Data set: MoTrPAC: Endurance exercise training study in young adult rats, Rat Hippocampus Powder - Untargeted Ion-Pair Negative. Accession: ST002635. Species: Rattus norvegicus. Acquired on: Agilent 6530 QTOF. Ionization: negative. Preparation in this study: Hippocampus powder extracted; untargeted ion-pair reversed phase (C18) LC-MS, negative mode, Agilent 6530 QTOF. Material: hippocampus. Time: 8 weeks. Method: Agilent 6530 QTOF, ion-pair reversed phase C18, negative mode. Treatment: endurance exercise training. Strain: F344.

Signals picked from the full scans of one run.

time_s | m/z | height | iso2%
950 | 755.307 | 2.7e3 | -
950 | 231.944 | 2.2e3 | -
950 | 465.320 | 1.9e3 | -
951 | 415.307 | 3.9e3 | -
951 | 1122.995 | 1.8e3 | -
951 | 905.513 | 1.5e3 | -
951 | 597.353 | 1.4e3 | -
951 | 664.384 | 1.2e3 | -
952 | 506.325 | 2.4e3 | -
952 | 411.251 | 1.9e3 | -
952 | 1032.369 | 1.8e3 | -
952 | 771.440 | 1.2e3 | -
953 | 569.358 | 5.3e3 | -
953 | 329.249 | 5.1e3 | -
953 | 907.530 | 2.7e3 | -
953 | 414.226 | 1.8e3 | -
953 | 546.318 | 1.4e3 | -
953 | 568.317 | 1.2e3 | -
954 | 611.370 | 4.1e3 | -
954 | 596.357 | 2.9e3 | -
954 | 610.373 | 2.6e3 | -
954 | 786.381 | 1.3e3 | -
955 | 566.382 | 3.3e3 | -
955 | 390.224 | 1.3e3 | -
955 | 877.502 | 1.3e3 | -
955 | 898.507 | 1.2e3 | -
956 | 486.876 | 2.9e3 | -
956 | 552.352 | 2.6e3 | -
956 | 701.400 | 2.4e3 | -
956 | 712.441 | 2.1e3 | -
956 | 800.395 | 1.5e3 | -
956 | 698.425 | 1.4e3 | -
956 | 387.251 | 1.1e3 | -
957 | 715.417 | 4.5e3 | -
957 | 494.329 | 1.5e3 | -
957 | 1012.182 | 1.5e3 | -
958 | 820.220 | 5.1e3 | -
958 | 990.175 | 3.3e3 | -
958 | 1075.153 | 3.0e3 | -
958 | 1160.129 | 2.3e3 | -
958 | 574.334 | 1.5e3 | -
959 | 562.313 | 4.1e3 | -
959 | 905.198 | 3.3e3 | -
959 | 647.290 | 1.9e3 | -
959 | 562.356 | 1.8e3 | -
959 | 644.321 | 1.2e3 | -
960 | 1003.672 | 4.2e3 | -
960 | 1088.651 | 2.2e3 | -
960 | 1173.629 | 1.5e3 | -
960 | 746.385 | 1.2e3 | -
961 | 1193.693 | 5.2e3 | 26
961 | 668.359 | 3.6e3 | -
961 | 1105.739 | 1.5e3 | -
961 | 789.445 | 1.2e3 | -
961 | 882.617 | 1.2e3 | -
962 | 752.333 | 2.3e3 | -
962 | 749.359 | 1.7e3 | -
962 | 568.362 | 1.4e3 | -
963 | 860.600 | 4.5e3 | -
963 | 508.340 | 2.3e3 | -
963 | 837.310 | 1.7e3 | -
963 | 948.550 | 1.3e3 | -
964 | 618.433 | 3.9e3 | -
964 | 504.217 | 3.6e3 | -
964 | 425.188 | 3.3e3 | -
964 | 305.249 | 3.3e3 | -
964 | 863.574 | 3.1e3 | -
964 | 507.191 | 2.9e3 | -
964 | 945.573 | 1.9e3 | -
964 | 583.466 | 1.8e3 | -
964 | 143.992 | 1.5e3 | -
965 | 811.678 | 1.9e3 | -
965 | 583.244 | 1.5e3 | -
965 | 586.220 | 1.5e3 | -
966 | 501.242 | 2.5e3 | -
966 | 437.144 | 2.3e3 | -
966 | 923.865 | 1.6e3 | 37
966 | 700.435 | 1.5e3 | -
967 | 696.346 | 2.1e3 | -
967 | 589.194 | 1.8e3 | -
967 | 586.531 | 1.7e3 | -
967 | 866.300 | 1.5e3 | -
967 | 426.191 | 1.3e3 | -
967 | 951.279 | 1.2e3 | -
967 | 590.349 | 1.2e3 | -
968 | 1097.220 | 1.3e3 | -
968 | 781.323 | 1.3e3 | -
969 | 528.474 | 1.3e3 | -
970 | 537.488 | 4.5e3 | -
970 | 732.451 | 1.7e3 | -
970 | 644.448 | 1.6e3 | -
970 | 641.473 | 1.2e3 | -
970 | 609.484 | 1.1e3 | -
971 | 804.613 | 5.2e3 | -
971 | 604.363 | 1.3e3 | -
971 | 410.163 | 1.3e3 | -
971 | 669.455 | 1.2e3 | -
972 | 635.502 | 4.9e3 | -
972 | 416.242 | 3.9e3 | -
972 | 670.463 | 3.1e3 | -
972 | 413.266 | 2.7e3 | -
972 | 904.555 | 2.2e3 | -
972 | 533.207 | 2.1e3 | -
972 | 527.258 | 2.1e3 | -
972 | 953.041 | 1.6e3 | -
972 | 612.236 | 1.5e3 | -
973 | 530.233 | 4.4e3 | -
973 | 907.531 | 2.6e3 | 30
973 | 463.161 | 1.7e3 | -
973 | 889.725 | 1.7e3 | -
973 | 612.547 | 1.5e3 | -
973 | 949.880 | 1.4e3 | 46
973 | 615.210 | 1.4e3 | -
973 | 717.504 | 1.1e3 | -
974 | 667.488 | 4.2e3 | -
974 | 451.204 | 3.3e3 | -
974 | 611.544 | 1.9e3 | -
975 | 923.546 | 1.6e3 | -
975 | 709.404 | 1.5e3 | -
976 | 495.298 | 1.5e3 | -
977 | 719.248 | 3.6e3 | -
977 | 804.225 | 3.2e3 | -
977 | 1144.136 | 1.4e3 | -
978 | 634.271 | 4.2e3 | -
978 | 974.180 | 2.6e3 | -
978 | 546.317 | 2.5e3 | -
979 | 889.203 | 2.4e3 | -
979 | 435.289 | 1.7e3 | -
979 | 1059.156 | 1.5e3 | -
979 | 418.299 | 1.5e3 | -
980 | 933.541 | 1.8e3 | -
980 | 269.249 | 1.1e3 | -
981 | 929.113 | 1.2e3 | -
982 | 852.514 | 1.2e3 | -
982 | 629.450 | 1.2e3 | -
983 | 490.334 | 1.5e3 | -
983 | 492.320 | 1.4e3 | -
983 | 848.538 | 1.3e3 | -
983 | 914.524 | 1.2e3 | -
983 | 882.514 | 1.1e3 | 75
984 | 444.316 | 2.5e3 | -
984 | 569.358 | 1.8e3 | -
984 | 859.509 | 1.2e3 | -
985 | 886.556 | 1.6e3 | -
985 | 472.262 | 1.1e3 | -
986 | 443.248 | 1.6e3 | -
986 | 1049.012 | 1.5e3 | -
987 | 888.562 | 1.4e3 | -
988 | 494.329 | 1.6e3 | -
989 | 307.264 | 2.9e3 | -
989 | 889.523 | 2.4e3 | -
989 | 467.288 | 1.5e3 | -
989 | 913.575 | 1.2e3 | -
990 | 884.605 | 1.3e3 | -
991 | 861.511 | 1.6e3 | -
992 | 1083.024 | 3.7e3 | -
992 | 1094.016 | 1.7e3 | -
992 | 351.252 | 1.7e3 | -
992 | 828.504 | 1.3e3 | -
993 | 269.249 | 1.4e3 | -
993 | 1157.988 | 1.3e3 | -
993 | 880.499 | 1.2e3 | -
994 | 1073.009 | 4.8e3 | -
994 | 1115.503 | 3.0e3 | -
994 | 881.503 | 1.1e3 | -
995 | 932.526 | 1.6e3 | -
996 | 1064.025 | 2.0e3 | -
996 | 880.513 | 1.1e3 | -
997 | 748.486 | 1.4e3 | -
997 | 1084.526 | 1.3e3 | -
997 | 63.993 | 1.2e3 | -
998 | 716.457 | 1.1e3 | -
999 | 826.491 | 1.6e3 | -
999 | 571.371 | 1.3e3 | -
999 | 932.581 | 1.1e3 | -
1000 | 886.572 | 1.5e3 | -
1000 | 459.328 | 1.4e3 | -
1000 | 914.557 | 1.2e3 | -
1000 | 568.316 | 1.1e3 | -
1002 | 835.518 | 2.5e3 | -
1002 | 878.516 | 1.2e3 | -
1003 | 209.949 | 1.8e3 | -
1003 | 1187.434 | 1.5e3 | -
1003 | 1010.564 | 1.2e3 | -
1004 | 844.584 | 3.0e3 | -
1004 | 891.535 | 1.8e3 | -
1004 | 737.527 | 1.3e3 | -
1004 | 399.322 | 1.2e3 | -
1005 | 417.323 | 3.9e3 | -
1005 | 932.513 | 3.3e3 | -
1005 | 832.538 | 1.7e3 | -
1005 | 876.549 | 1.2e3 | -
1006 | 847.555 | 4.9e3 | -
1006 | 888.568 | 1.7e3 | -
1007 | 847.538 | 5.2e3 | -
1007 | 544.281 | 2.5e3 | -
1007 | 1106.472 | 1.7e3 | -
1008 | 933.530 | 1.9e3 | -
1008 | 836.517 | 1.4e3 | -
1008 | 225.994 | 1.2e3 | -
